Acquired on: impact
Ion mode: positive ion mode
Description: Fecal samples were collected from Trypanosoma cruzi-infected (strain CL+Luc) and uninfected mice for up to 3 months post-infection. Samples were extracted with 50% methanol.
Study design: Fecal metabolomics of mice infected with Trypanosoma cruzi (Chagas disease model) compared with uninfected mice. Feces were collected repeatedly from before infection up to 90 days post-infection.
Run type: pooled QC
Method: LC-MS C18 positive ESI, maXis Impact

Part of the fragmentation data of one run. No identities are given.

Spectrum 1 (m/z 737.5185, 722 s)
#Product m/z	Int.
117.0960	100
175.1378	70
409.2699	64
438.2916	57
447.2949	85
467.3107	64
496.3289	62
505.3354	74
563.3782	56
679.4609	63

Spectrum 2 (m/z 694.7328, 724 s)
#Product m/z	Int.
226.9554	22
525.3574	16
681.4512	18
691.4669	25
691.7283	33
691.9745	22
692.4662	67
692.7149	96
692.9657	100
693.2134	59

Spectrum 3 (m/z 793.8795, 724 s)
#Product m/z	Int.
117.0954	6
157.1257	6
175.1350	7
438.2909	7
453.2958	6
467.3106	7
744.8445	16
745.1818	23
745.5157	10
793.8801	100

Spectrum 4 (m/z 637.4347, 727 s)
#Product m/z	Int.
158.9679	14
226.9543	26
438.2943	10
525.3467	12
554.3772	14
633.9280	14
634.1746	24
634.4350	22
634.6775	10
637.4336	100

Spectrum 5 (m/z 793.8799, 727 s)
#Product m/z	Int.
117.0956	9
395.2560	5
438.2922	7
467.3127	7
482.3176	6
540.3573	5
744.8441	8
745.1865	10
745.5159	7
793.8818	100

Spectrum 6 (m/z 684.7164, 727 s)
#Product m/z	Int.
438.2922	10
670.7027	17
681.2151	10
681.4575	45
681.7079	100
681.9602	69
682.2105	53
682.4590	24
682.7121	10
684.7182	46

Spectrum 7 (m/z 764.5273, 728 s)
#Product m/z	Int.
409.2699	14
438.2865	14
447.2914	11
467.3103	12
525.3537	11
744.8441	38
745.1803	45
745.5142	29
745.8461	12
764.5288	100

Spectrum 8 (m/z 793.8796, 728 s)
#Product m/z	Int.
117.0949	6
157.1257	6
175.1365	5
424.2748	6
453.2960	6
482.3156	6
540.3538	5
569.3811	6
745.1815	7
793.8784	100

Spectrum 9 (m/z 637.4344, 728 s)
#Product m/z	Int.
158.9712	8
175.1350	10
226.9548	16
496.3286	9
525.3469	7
563.3779	9
633.9259	7
634.1761	17
634.4255	10
637.4308	100

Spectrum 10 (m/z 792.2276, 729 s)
#Product m/z	Int.
117.0950	83
157.1269	74
175.1369	64
409.2706	77
447.2907	61
453.2929	73
467.3109	73
482.3161	82
744.8479	64
745.1814	100

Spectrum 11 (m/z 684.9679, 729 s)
#Product m/z	Int.
670.4530	21
670.7006	24
670.9572	22
671.2029	19
681.4592	54
681.7067	53
681.9592	73
682.2111	48
682.4570	37
684.9655	100

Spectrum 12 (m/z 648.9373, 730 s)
#Product m/z	Int.
403.2542	7
409.2725	8
438.2873	8
460.3015	8
467.3110	10
496.3313	16
525.3663	7
554.3650	10
647.4268	14
648.9388	100

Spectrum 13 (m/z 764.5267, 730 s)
#Product m/z	Int.
380.2518	7
409.2683	11
438.2898	10
467.3124	14
679.4600	10
744.8457	25
745.1810	41
745.5143	22
745.8488	11
764.5283	100

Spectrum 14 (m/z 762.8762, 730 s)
#Product m/z	Int.
438.2890	14
496.3323	14
744.8420	35
745.1811	40
745.5192	15
759.5218	63
759.8571	100
760.1926	70
760.5239	29
760.8575	16

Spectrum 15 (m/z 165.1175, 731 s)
#Product m/z	Int.
66.0407	13
83.0685	5
107.0650	100
123.0967	10
124.0923	64
148.0918	11

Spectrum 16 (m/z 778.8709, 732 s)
#Product m/z	Int.
431.2827	8
433.2781	7
438.2872	7
467.3102	8
489.3210	9
525.3534	9
759.5207	9
759.8552	11
776.7662	8
778.8696	100

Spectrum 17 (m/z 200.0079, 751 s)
#Product m/z	Int.
84.9690	8
138.9735	7
140.9678	19
150.9637	8
156.9832	11
158.9805	45
168.9753	6
174.9944	27
176.9915	100
195.0027	27
